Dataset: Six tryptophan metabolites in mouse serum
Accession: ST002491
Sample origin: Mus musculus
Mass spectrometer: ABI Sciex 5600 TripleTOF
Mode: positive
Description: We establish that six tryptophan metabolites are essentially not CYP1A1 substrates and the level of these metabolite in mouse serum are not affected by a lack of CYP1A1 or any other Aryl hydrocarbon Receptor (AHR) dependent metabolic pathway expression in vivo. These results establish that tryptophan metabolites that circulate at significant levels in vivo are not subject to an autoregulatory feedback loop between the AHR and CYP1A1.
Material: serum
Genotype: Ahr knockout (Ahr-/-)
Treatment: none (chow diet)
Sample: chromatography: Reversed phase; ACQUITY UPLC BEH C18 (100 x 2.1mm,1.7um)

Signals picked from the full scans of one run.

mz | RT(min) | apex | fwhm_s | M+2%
84.9947 | 14.16 | 6.1e2 | 28 | -
863.6378 | 14.20 | 1.3e3 | 18 | -
720.5936 | 14.20 | 9.1e2 | 18 | -
832.5755 | 14.25 | 1.1e3 | 21 | -
391.3321 | 14.38 | 1.0e3 | 28 | -
535.2952 | 14.38 | 8.4e2 | 16 | -
592.4698 | 14.46 | 1.2e3 | 18 | -
226.1796 | 14.51 | 4.9e2 | 21 | -
662.9509 | 14.55 | 1.3e3 | 13 | -
770.5732 | 14.55 | 1.2e3 | 18 | -
673.4609 | 14.59 | 1.3e3 | 10 | -
387.5757 | 14.63 | 4.3e2 | 18 | -
391.3332 | 14.72 | 1.0e3 | 26 | -
338.1713 | 14.72 | 7.2e2 | 26 | -
890.5183 | 14.76 | 1.3e3 | 18 | -
824.5531 | 14.76 | 1.3e3 | 23 | -
420.7678 | 14.76 | 9.8e2 | 26 | -
731.5770 | 14.76 | 8.9e2 | 28 | -
309.1300 | 14.81 | 1.0e3 | 26 | -
85.9410 | 14.81 | 3.7e2 | 26 | -
406.3367 | 14.85 | 1.4e3 | 21 | -
143.9594 | 14.85 | 6.0e2 | 13 | -
60.0443 | 14.85 | 4.3e2 | 52 | -
420.2635 | 14.89 | 1.2e3 | 31 | -
661.3112 | 14.89 | 1.1e3 | 18 | -
97.9993 | 14.89 | 6.1e2 | 18 | -
126.9620 | 14.94 | 8.7e2 | 26 | -
828.5618 | 14.98 | 1.4e3 | 26 | -
404.7882 | 14.98 | 1.1e3 | 10 | -
816.6326 | 14.98 | 7.7e2 | 28 | -
100.9569 | 14.98 | 4.4e2 | 44 | -
870.5489 | 15.02 | 9.1e2 | 21 | -
213.1097 | 15.02 | 9.0e2 | 16 | -
441.2090 | 15.02 | 8.5e2 | 16 | -
250.1780 | 15.07 | 8.7e2 | 26 | -
384.2075 | 15.11 | 8.5e2 | 16 | -
814.6836 | 15.11 | 7.6e2 | 26 | -
856.5353 | 15.11 | 5.7e2 | 23 | -
568.3389 | 15.15 | 9.5e2 | 34 | -
816.8258 | 15.20 | 1.4e3 | 28 | -
842.6001 | 15.20 | 1.3e3 | 16 | -
796.5784 | 15.20 | 1.0e3 | 31 | -
124.0866 | 15.20 | 8.6e2 | 31 | -
384.2488 | 15.20 | 3.5e2 | 13 | -
866.5338 | 15.24 | 1.3e3 | 23 | -
324.2905 | 15.24 | 1.2e3 | 18 | -
824.5517 | 15.24 | 1.1e3 | 28 | -
759.5800 | 15.24 | 1.1e3 | 21 | -
521.3419 | 15.24 | 1.0e3 | 21 | -
678.4625 | 15.28 | 1.0e3 | 21 | -
838.5557 | 15.28 | 9.4e2 | 16 | -
686.4377 | 15.28 | 4.5e2 | 21 | -
60.0444 | 15.33 | 4.4e2 | 16 | -
723.4570 | 15.37 | 8.1e2 | 21 | -
391.3340 | 15.37 | 6.7e2 | 18 | -
97.9996 | 15.37 | 3.1e2 | 21 | -
788.5274 | 15.41 | 1.4e3 | 26 | -
83.9966 | 15.41 | 1.0e3 | 73 | -
617.4145 | 15.41 | 1.0e3 | 18 | -
834.6523 | 15.41 | 8.3e2 | 31 | -
685.4491 | 15.45 | 1.4e3 | 18 | -
319.1603 | 15.45 | 1.2e3 | 31 | -
748.5979 | 15.45 | 1.1e3 | 23 | -
603.5363 | 15.45 | 1.1e3 | 16 | -
681.9436 | 15.45 | 1.1e3 | 13 | -
593.7275 | 15.45 | 1.0e3 | 8 | -
826.6305 | 15.45 | 9.9e2 | 26 | -
443.3337 | 15.50 | 1.0e3 | 28 | -
420.7626 | 15.54 | 1.3e3 | 57 | -
827.5713 | 15.54 | 1.1e3 | 31 | -
776.6141 | 15.54 | 9.6e2 | 13 | -
686.9011 | 15.54 | 7.1e2 | 26 | -
434.7725 | 15.54 | 6.9e2 | 18 | -
811.0904 | 15.54 | 6.8e2 | 21 | -
544.3360 | 15.58 | 9.4e2 | 18 | -
782.5712 | 15.58 | 8.9e2 | 26 | -
794.6065 | 15.58 | 6.5e2 | 21 | -
69.9930 | 15.58 | 6.0e2 | 36 | -
124.9644 | 15.63 | 1.3e3 | 65 | -
487.3032 | 15.63 | 1.1e3 | 18 | -
840.5628 | 15.63 | 9.7e2 | 13 | -
829.0752 | 15.63 | 8.6e2 | 23 | -
441.2111 | 15.63 | 7.4e2 | 23 | -
184.0734 | 15.63 | 7.1e2 | 49 | -
744.5932 | 15.63 | 5.9e2 | 18 | -
780.5974 | 15.67 | 1.3e3 | 8 | -
661.3070 | 15.67 | 1.2e3 | 18 | -
405.2945 | 15.67 | 1.1e3 | 26 | -
434.2997 | 15.67 | 9.4e2 | 39 | -
108.0805 | 15.67 | 5.4e2 | 52 | -
827.0926 | 15.67 | 5.0e2 | 16 | -
570.2835 | 15.71 | 1.2e3 | 18 | -
819.5958 | 15.71 | 5.2e2 | 18 | -
822.5969 | 15.76 | 8.7e2 | 10 | -
407.3379 | 15.76 | 7.4e2 | 13 | -
626.2954 | 15.84 | 1.4e3 | 10 | -
697.4557 | 15.89 | 1.2e3 | 13 | -
696.4500 | 15.89 | 1.2e3 | 26 | -
678.4629 | 15.93 | 1.3e3 | 28 | -
828.0745 | 16.02 | 1.4e3 | 28 | -
487.2971 | 16.02 | 1.3e3 | 10 | -
801.6847 | 16.02 | 8.8e2 | 23 | -
820.5413 | 16.02 | 8.6e2 | 13 | -
497.3429 | 16.06 | 9.7e2 | 21 | -
398.3366 | 16.06 | 9.2e2 | 78 | -
341.2676 | 16.06 | 7.8e2 | 13 | -
426.2854 | 16.06 | 7.2e2 | 16 | -
126.9621 | 16.06 | 5.1e2 | 13 | -
429.2736 | 16.06 | 4.1e2 | 16 | -
383.3289 | 16.10 | 1.1e3 | 16 | -
420.2636 | 16.10 | 7.6e2 | 67 | -
319.1610 | 16.15 | 1.3e3 | 101 | -
122.0962 | 16.15 | 1.2e3 | 54 | -
752.5604 | 16.15 | 1.2e3 | 16 | -
839.5607 | 16.15 | 9.2e2 | 18 | -
856.5734 | 16.15 | 6.9e2 | 23 | -
435.2736 | 16.15 | 4.7e2 | 16 | -
545.3459 | 16.15 | 4.1e2 | 23 | -
823.6385 | 16.19 | 1.2e3 | 73 | -
785.0993 | 16.19 | 1.1e3 | 39 | -
840.6279 | 16.19 | 1.1e3 | 16 | -
840.5452 | 16.23 | 1.1e3 | 23 | -
853.6436 | 16.23 | 1.1e3 | 28 | -
770.5978 | 16.23 | 1.0e3 | 28 | -
806.0743 | 16.23 | 8.9e2 | 41 | -
405.2899 | 16.23 | 4.6e2 | 16 | -
143.9583 | 16.23 | 4.5e2 | 49 | -
730.5761 | 16.27 | 1.4e3 | 23 | -
866.5402 | 16.27 | 1.4e3 | 16 | -
488.3048 | 16.27 | 1.2e3 | 10 | -
893.5592 | 16.27 | 7.6e2 | 16 | -
770.5720 | 16.27 | 7.0e2 | 36 | -
391.8375 | 16.27 | 5.7e2 | 34 | -
504.3260 | 16.27 | 3.6e2 | 21 | -
100.9572 | 16.27 | 3.0e2 | 39 | -
854.6364 | 16.32 | 1.4e3 | 36 | -
425.7847 | 16.32 | 1.3e3 | 13 | -
775.6077 | 16.32 | 1.2e3 | 23 | -
910.5205 | 16.32 | 1.2e3 | 21 | -
420.7678 | 16.32 | 1.2e3 | 26 | -
662.4394 | 16.32 | 9.6e2 | 16 | -
796.7514 | 16.32 | 9.1e2 | 23 | -
878.5432 | 16.32 | 9.0e2 | 34 | -
522.3528 | 16.32 | 7.1e2 | 65 | -
870.5424 | 16.32 | 5.9e2 | 18 | -
864.5499 | 16.32 | 3.9e2 | 26 | -
859.5971 | 16.36 | 1.2e3 | 47 | -
604.5402 | 16.36 | 8.8e2 | 62 | -
823.6065 | 16.36 | 7.9e2 | 18 | -
429.3145 | 16.36 | 6.4e2 | 18 | -
293.2813 | 16.36 | 5.1e2 | 18 | -
311.2946 | 16.40 | 1.2e3 | 26 | -
801.6727 | 16.40 | 1.2e3 | 16 | -
786.1068 | 16.40 | 9.4e2 | 31 | -
842.5984 | 16.40 | 9.2e2 | 52 | -
827.0947 | 16.40 | 8.8e2 | 26 | -
391.2851 | 16.40 | 8.7e2 | 70 | -
804.6021 | 16.40 | 5.7e2 | 16 | -
98.9610 | 16.40 | 5.5e2 | 192 | -
897.1092 | 16.45 | 1.1e3 | 34 | -
748.6094 | 16.45 | 1.1e3 | 26 | -
339.1620 | 16.45 | 9.0e2 | 36 | -
720.5842 | 16.45 | 5.9e2 | 16 | -
933.5767 | 16.49 | 9.7e2 | 16 | -
435.2971 | 16.49 | 8.4e2 | 83 | -
686.9022 | 16.49 | 7.8e2 | 28 | -
832.5851 | 16.49 | 7.2e2 | 34 | -
728.5620 | 16.49 | 6.5e2 | 18 | -
801.5550 | 16.49 | 6.0e2 | 39 | -
817.6089 | 16.49 | 5.8e2 | 28 | -
406.8393 | 16.53 | 1.4e3 | 104 | -
934.5231 | 16.53 | 7.6e2 | 31 | -
404.7887 | 16.53 | 6.4e2 | 52 | -
663.4510 | 16.58 | 8.6e2 | 26 | -
846.6173 | 16.58 | 6.4e2 | 21 | -
859.5880 | 16.62 | 1.2e3 | 34 | -
435.7708 | 16.62 | 7.0e2 | 36 | -
393.2936 | 16.62 | 6.8e2 | 31 | -
901.7031 | 16.62 | 4.8e2 | 60 | -
776.6034 | 16.66 | 1.0e3 | 60 | -
800.5485 | 16.66 | 8.4e2 | 26 | -
766.5298 | 16.66 | 8.1e2 | 34 | -
213.1097 | 16.66 | 6.9e2 | 54 | -
405.2930 | 16.66 | 6.7e2 | 23 | -
902.5870 | 16.66 | 6.0e2 | 16 | -
551.4983 | 16.66 | 5.5e2 | 23 | -
845.6508 | 16.66 | 4.4e2 | 18 | -
69.9935 | 16.66 | 3.6e2 | 44 | -
434.2978 | 16.71 | 1.4e3 | 98 | -
832.5773 | 16.71 | 1.3e3 | 47 | -
820.8815 | 16.71 | 1.0e3 | 60 | -
795.5708 | 16.71 | 7.9e2 | 21 | -
896.1141 | 16.71 | 7.7e2 | 44 | -
898.1664 | 16.71 | 7.5e2 | 26 | -
687.5465 | 16.71 | 7.2e2 | 75 | -
326.3061 | 16.75 | 9.6e2 | 10 | -
685.4352 | 16.75 | 8.5e2 | 28 | -
828.0913 | 16.75 | 8.5e2 | 52 | -
126.9611 | 16.75 | 7.7e2 | 161 | -
807.5785 | 16.75 | 7.4e2 | 34 | -
866.5383 | 16.75 | 7.4e2 | 47 | -
228.1969 | 16.75 | 5.6e2 | 54 | -
422.3835 | 16.79 | 1.2e3 | 18 | -
816.6198 | 16.79 | 9.9e2 | 16 | -
466.4080 | 16.79 | 9.1e2 | 18 | -
776.6129 | 16.79 | 8.3e2 | 44 | -
824.5614 | 16.79 | 8.3e2 | 36 | -
413.7812 | 16.79 | 8.0e2 | 52 | -
884.5915 | 16.79 | 7.7e2 | 13 | -
846.6320 | 16.79 | 7.5e2 | 41 | -
717.5588 | 16.79 | 6.4e2 | 26 | -
441.2076 | 16.79 | 5.8e2 | 60 | -
942.7020 | 16.79 | 5.2e2 | 26 | -
836.5602 | 16.79 | 2.8e2 | 21 | -
438.3781 | 16.84 | 1.4e3 | 18 | -
827.5697 | 16.84 | 9.5e2 | 52 | -
770.6029 | 16.84 | 9.2e2 | 16 | -
394.3520 | 16.84 | 8.7e2 | 18 | -
785.6571 | 16.84 | 8.3e2 | 23 | -
783.5763 | 16.84 | 8.3e2 | 28 | -
420.2724 | 16.84 | 6.9e2 | 23 | -
800.5561 | 16.84 | 6.7e2 | 70 | -
510.4360 | 16.84 | 6.1e2 | 13 | -
336.3262 | 16.84 | 6.0e2 | 13 | -
243.8845 | 16.84 | 6.0e2 | 93 | -
855.6372 | 16.84 | 5.9e2 | 18 | -
803.6279 | 16.84 | 5.3e2 | 23 | -
526.4287 | 16.88 | 9.1e2 | 16 | -
533.3561 | 16.88 | 8.9e2 | 28 | -
840.6351 | 16.88 | 8.3e2 | 34 | -
622.4099 | 16.88 | 7.8e2 | 16 | -
420.7651 | 16.88 | 7.4e2 | 49 | -
890.5153 | 16.88 | 7.3e2 | 23 | -
840.5784 | 16.88 | 7.1e2 | 21 | -
814.6757 | 16.88 | 6.8e2 | 16 | -
353.1580 | 16.88 | 4.6e2 | 23 | -
421.3519 | 16.92 | 7.8e2 | 16 | -
770.5620 | 16.92 | 7.1e2 | 18 | -
471.7310 | 16.92 | 5.6e2 | 18 | -
827.0934 | 16.92 | 4.7e2 | 21 | -
817.5717 | 16.92 | 4.3e2 | 18 | -
384.3263 | 16.92 | 3.5e2 | 21 | -
863.6313 | 16.97 | 1.0e3 | 44 | -
748.6079 | 16.97 | 1.0e3 | 36 | -
676.4500 | 16.97 | 9.7e2 | 47 | -
383.3674 | 16.97 | 9.0e2 | 28 | -
377.3259 | 16.97 | 8.6e2 | 23 | -
355.0692 | 16.97 | 8.3e2 | 21 | -
663.4490 | 16.97 | 7.5e2 | 65 | -
824.5516 | 16.97 | 7.4e2 | 26 | -
941.6999 | 16.97 | 5.6e2 | 26 | -
526.2999 | 16.97 | 5.2e2 | 21 | -
819.9254 | 16.97 | 4.3e2 | 34 | -
604.5343 | 17.01 | 1.1e3 | 26 | -
659.5146 | 17.01 | 5.8e2 | 21 | -
799.5422 | 17.01 | 5.6e2 | 31 | -
217.1047 | 17.01 | 3.6e2 | 140 | -
309.1314 | 17.05 | 9.1e2 | 186 | -
801.6684 | 17.05 | 6.8e2 | 28 | -
761.5828 | 17.05 | 6.7e2 | 65 | -
423.2671 | 17.05 | 6.2e2 | 13 | -
843.6018 | 17.05 | 6.0e2 | 60 | -
854.6209 | 17.05 | 5.9e2 | 31 | -
791.5508 | 17.05 | 5.8e2 | 23 | -
771.5657 | 17.05 | 4.9e2 | 18 | -
391.3334 | 17.10 | 1.1e3 | 155 | -
810.0279 | 17.10 | 7.3e2 | 62 | -
898.1672 | 17.10 | 6.7e2 | 21 | -
856.5713 | 17.10 | 6.4e2 | 34 | -
780.5850 | 17.14 | 1.4e3 | 52 | -
818.5994 | 17.14 | 1.3e3 | 36 | -
819.6081 | 17.14 | 1.1e3 | 34 | -
770.5830 | 17.14 | 1.0e3 | 16 | -
335.1252 | 17.14 | 7.6e2 | 39 | -
926.7091 | 17.14 | 7.3e2 | 28 | -
799.6060 | 17.14 | 7.2e2 | 36 | -
702.5449 | 17.14 | 5.9e2 | 18 | -
821.8941 | 17.14 | 5.5e2 | 47 | -
435.7667 | 17.14 | 3.5e2 | 21 | -
792.6178 | 17.14 | 3.1e2 | 16 | -
806.5738 | 17.18 | 9.8e2 | 57 | -
748.5801 | 17.18 | 9.3e2 | 16 | -
637.5534 | 17.18 | 8.9e2 | 23 | -
493.3876 | 17.18 | 8.5e2 | 41 | -
613.5517 | 17.18 | 7.4e2 | 13 | -
728.5554 | 17.18 | 6.3e2 | 132 | -
250.1778 | 17.18 | 5.5e2 | 44 | -
383.3299 | 17.18 | 4.9e2 | 21 | -
826.5550 | 17.18 | 4.9e2 | 21 | -
798.5951 | 17.18 | 4.8e2 | 21 | -
433.2966 | 17.18 | 3.4e2 | 21 | -
364.2902 | 17.18 | 3.4e2 | 39 | -
859.6006 | 17.22 | 7.9e2 | 18 | -
826.6120 | 17.22 | 7.5e2 | 18 | -
795.5974 | 17.22 | 7.1e2 | 18 | -
752.5642 | 17.22 | 5.9e2 | 21 | -
425.3096 | 17.22 | 5.3e2 | 60 | -
863.5578 | 17.22 | 4.5e2 | 28 | -
118.0852 | 17.22 | 2.8e2 | 21 | -
860.6094 | 17.27 | 1.2e3 | 75 | -
728.4823 | 17.27 | 1.2e3 | 16 | -
219.2110 | 17.27 | 1.2e3 | 13 | -
766.5323 | 17.27 | 9.2e2 | 16 | -
884.6122 | 17.27 | 6.8e2 | 16 | -
877.5642 | 17.27 | 6.6e2 | 16 | -
664.4527 | 17.27 | 6.3e2 | 34 | -
868.5353 | 17.27 | 6.1e2 | 23 | -
615.4939 | 17.27 | 6.1e2 | 21 | -
400.3343 | 17.27 | 5.9e2 | 21 | -
678.4304 | 17.27 | 5.9e2 | 10 | -
564.4002 | 17.27 | 4.6e2 | 44 | -
821.1092 | 17.27 | 4.0e2 | 31 | -
602.4160 | 17.31 | 1.1e3 | 16 | -
804.6295 | 17.31 | 7.1e2 | 67 | -
870.8216 | 17.31 | 7.1e2 | 23 | -
503.3684 | 17.31 | 6.9e2 | 16 | -
796.7552 | 17.31 | 6.5e2 | 28 | -
463.3769 | 17.31 | 6.4e2 | 23 | -
661.4775 | 17.31 | 5.8e2 | 36 | -
551.5008 | 17.31 | 4.8e2 | 93 | -
696.4738 | 17.35 | 8.8e2 | 16 | -
794.5662 | 17.35 | 7.2e2 | 62 | -
731.5756 | 17.35 | 7.2e2 | 65 | -
601.3400 | 17.35 | 4.8e2 | 13 | -
816.0663 | 17.35 | 4.4e2 | 28 | -
753.5623 | 17.35 | 4.2e2 | 44 | -
710.4693 | 17.35 | 2.8e2 | 23 | -
688.5527 | 17.40 | 4.9e2 | 36 | -
182.9613 | 17.40 | 2.1e2 | 18 | -
746.5598 | 17.44 | 8.0e2 | 70 | -
813.5417 | 17.44 | 6.6e2 | 21 | -
627.5326 | 17.44 | 6.4e2 | 155 | -
548.2978 | 17.44 | 6.3e2 | 16 | -
792.5868 | 17.44 | 6.2e2 | 31 | -
768.5509 | 17.44 | 5.4e2 | 36 | -
533.3565 | 17.44 | 5.3e2 | 36 | -
840.5790 | 17.44 | 4.9e2 | 23 | -
715.5716 | 17.44 | 4.4e2 | 49 | -
428.2976 | 17.44 | 4.1e2 | 49 | -
108.0805 | 17.44 | 4.0e2 | 127 | -
790.5562 | 17.48 | 1.1e3 | 23 | -
818.5893 | 17.48 | 9.0e2 | 18 | -
943.7058 | 17.48 | 7.7e2 | 21 | -
814.5651 | 17.48 | 7.6e2 | 47 | -
435.7720 | 17.48 | 6.5e2 | 36 | -
469.1845 | 17.48 | 4.8e2 | 73 | -
371.3032 | 17.48 | 4.2e2 | 39 | -
143.9587 | 17.48 | 4.1e2 | 93 | -
812.5519 | 17.53 | 5.8e2 | 23 | -
942.7047 | 17.53 | 5.1e2 | 26 | -
637.4743 | 17.53 | 4.7e2 | 16 | -
228.1958 | 17.53 | 4.7e2 | 129 | -
521.3431 | 17.53 | 4.2e2 | 39 | -
865.5612 | 17.53 | 4.0e2 | 41 | -
947.7421 | 17.53 | 2.4e2 | 21 | -
827.5822 | 17.57 | 7.6e2 | 44 | -
801.6759 | 17.57 | 5.1e2 | 26 | -
854.6324 | 17.57 | 4.9e2 | 21 | -
467.3715 | 17.57 | 4.5e2 | 137 | -
526.3141 | 17.57 | 2.4e2 | 18 | -
785.6241 | 17.61 | 8.4e2 | 44 | -
577.5147 | 17.61 | 6.8e2 | 31 | -
661.5358 | 17.61 | 6.3e2 | 39 | -
435.2736 | 17.61 | 6.3e2 | 34 | -
702.5446 | 17.61 | 6.2e2 | 26 | -
427.2520 | 17.61 | 5.6e2 | 23 | -
665.5086 | 17.61 | 5.0e2 | 28 | -
729.5602 | 17.61 | 4.1e2 | 23 | -
434.8001 | 17.61 | 4.1e2 | 18 | -
313.2730 | 17.61 | 3.1e2 | 10 | -
369.3498 | 17.61 | 2.7e2 | 18 | -
464.3854 | 17.66 | 1.3e3 | 10 | -
282.2785 | 17.66 | 6.9e2 | 8 | -
802.5662 | 17.66 | 4.9e2 | 41 | -
806.5596 | 17.66 | 4.6e2 | 28 | -
487.2905 | 17.66 | 3.8e2 | 18 | -
195.1008 | 17.66 | 3.4e2 | 31 | -
865.6467 | 17.66 | 3.1e2 | 21 | -
471.7286 | 17.66 | 2.5e2 | 26 | -
851.6331 | 17.66 | 2.2e2 | 21 | -
827.6329 | 17.70 | 1.2e3 | 122 | -
434.7960 | 17.70 | 7.5e2 | 57 | -
828.0708 | 17.70 | 5.4e2 | 73 | -
686.8988 | 17.70 | 5.2e2 | 49 | -
841.0784 | 17.70 | 4.1e2 | 28 | -
952.7226 | 17.70 | 3.9e2 | 21 | -
928.7268 | 17.70 | 3.6e2 | 13 | -
522.3557 | 17.70 | 3.5e2 | 23 | -
381.2035 | 17.70 | 2.4e2 | 18 | -
118.0858 | 17.70 | 2.4e2 | 34 | -
90.5070 | 17.70 | 2.0e2 | 21 | -
423.2633 | 17.74 | 6.0e2 | 18 | -
792.5498 | 17.74 | 5.3e2 | 13 | -
607.5596 | 17.74 | 4.4e2 | 57 | -
722.4917 | 17.74 | 4.0e2 | 13 | -
824.5541 | 17.74 | 3.8e2 | 26 | -
399.2504 | 17.74 | 2.6e2 | 21 | -
435.2840 | 17.79 | 1.0e3 | 18 | -
761.5877 | 17.79 | 8.7e2 | 16 | -
806.6298 | 17.79 | 4.7e2 | 23 | -
